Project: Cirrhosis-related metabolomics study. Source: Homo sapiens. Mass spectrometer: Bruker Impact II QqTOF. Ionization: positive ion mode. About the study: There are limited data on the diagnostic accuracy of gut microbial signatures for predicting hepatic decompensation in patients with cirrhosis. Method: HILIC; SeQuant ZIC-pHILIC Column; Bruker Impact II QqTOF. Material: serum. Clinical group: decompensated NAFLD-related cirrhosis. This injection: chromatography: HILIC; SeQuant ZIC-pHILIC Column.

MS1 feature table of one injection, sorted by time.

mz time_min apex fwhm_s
315.232 18.71 4.8e2 5
246.207 18.71 7.7e2 9
173.986 18.76 5.4e2 5
311.201 18.76 6.5e2 10
246.204 18.77 8.1e2 2
246.207 18.81 6.5e2 3
116.987 18.81 5.3e2 12
315.232 18.85 6.5e2 5
177.008 18.86 5.1e2 3
175.028 18.87 8.7e2 31
311.197 18.91 5.9e2 4
217.038 18.91 4.9e2 8
177.008 18.93 6.1e2 8
173.985 18.93 5.5e2 6
116.070 18.93 4.4e2 3
311.200 18.94 6.1e2 8
186.995 18.98 4.5e2 4
329.211 18.99 6.1e2 3
173.986 19.03 5.9e2 6
140.069 19.08 1.3e3 33
158.997 19.10 9.0e2 11
73.065 19.10 5.1e2 5
90.977 19.12 5.2e2 6
82.026 19.16 1.2e3 8
315.233 19.20 6.1e2 17
311.200 19.21 8.4e2 22
305.966 19.23 7.8e2 5
73.065 19.29 5.7e2 4
173.985 19.31 8.9e2 5
217.039 19.31 7.2e2 16
315.231 19.33 5.9e2 7
305.966 19.34 5.4e2 8
116.986 19.38 5.3e2 6
173.985 19.39 4.3e2 3
186.995 19.39 3.5e2 3
125.071 19.40 5.0e2 6
315.230 19.41 5.7e2 7
262.981 19.41 4.6e2 3
311.201 19.52 7.0e2 9
98.975 19.54 2.2e3 16
315.231 19.54 5.4e2 8
246.205 19.56 7.9e2 15
173.985 19.56 6.9e2 9
277.013 19.65 6.7e2 31
217.038 19.65 6.0e2 9
311.200 19.67 9.0e2 26
177.008 19.67 4.9e2 6
172.990 19.68 4.6e2 3
116.987 19.69 6.2e2 3
315.230 19.75 5.9e2 11
315.230 19.78 5.9e2 11
125.072 19.78 5.0e2 5
116.987 19.80 6.7e2 4
173.985 19.80 5.2e2 4
246.205 19.80 7.1e2 5
217.039 19.80 5.7e2 5
177.007 19.83 5.6e2 4
305.966 19.85 6.4e2 8
277.014 19.85 5.6e2 2
163.020 19.87 4.8e2 4
116.986 19.91 9.4e2 11
177.008 19.91 5.8e2 7
173.986 19.94 5.6e2 6
315.231 19.96 6.9e2 8
125.072 19.96 4.7e2 2
277.013 19.98 6.6e2 6
246.206 19.99 7.4e2 43
329.213 20.01 4.0e2 2
163.018 20.02 5.1e2 5
175.028 20.07 8.1e2 40
311.201 20.08 7.8e2 2
114.066 20.09 1.5e3 5
277.012 20.11 6.4e2 3
315.233 20.12 7.5e2 3
163.019 20.12 7.1e2 3
329.209 20.12 7.3e2 9
180.979 20.15 4.2e2 2
311.198 20.16 7.0e2 4
305.969 20.16 6.1e2 4
315.230 20.16 7.2e2 3
158.997 20.17 8.2e2 58
125.072 20.17 3.8e2 3
116.986 20.18 5.0e2 2
305.966 20.19 7.5e2 11
277.012 20.22 7.5e2 9
311.200 20.26 9.1e2 28
315.230 20.26 6.9e2 4
143.055 20.27 4.0e2 2
217.038 20.28 6.7e2 12
173.985 20.29 6.4e2 5
329.210 20.35 5.1e2 4
177.007 20.35 6.3e2 26
116.987 20.40 6.0e2 10
305.969 20.42 4.8e2 4
277.011 20.42 5.6e2 3
219.053 20.42 5.0e2 3
173.984 20.43 5.3e2 3
305.966 20.47 6.3e2 4
246.207 20.48 5.7e2 2
140.069 20.50 7.6e2 4
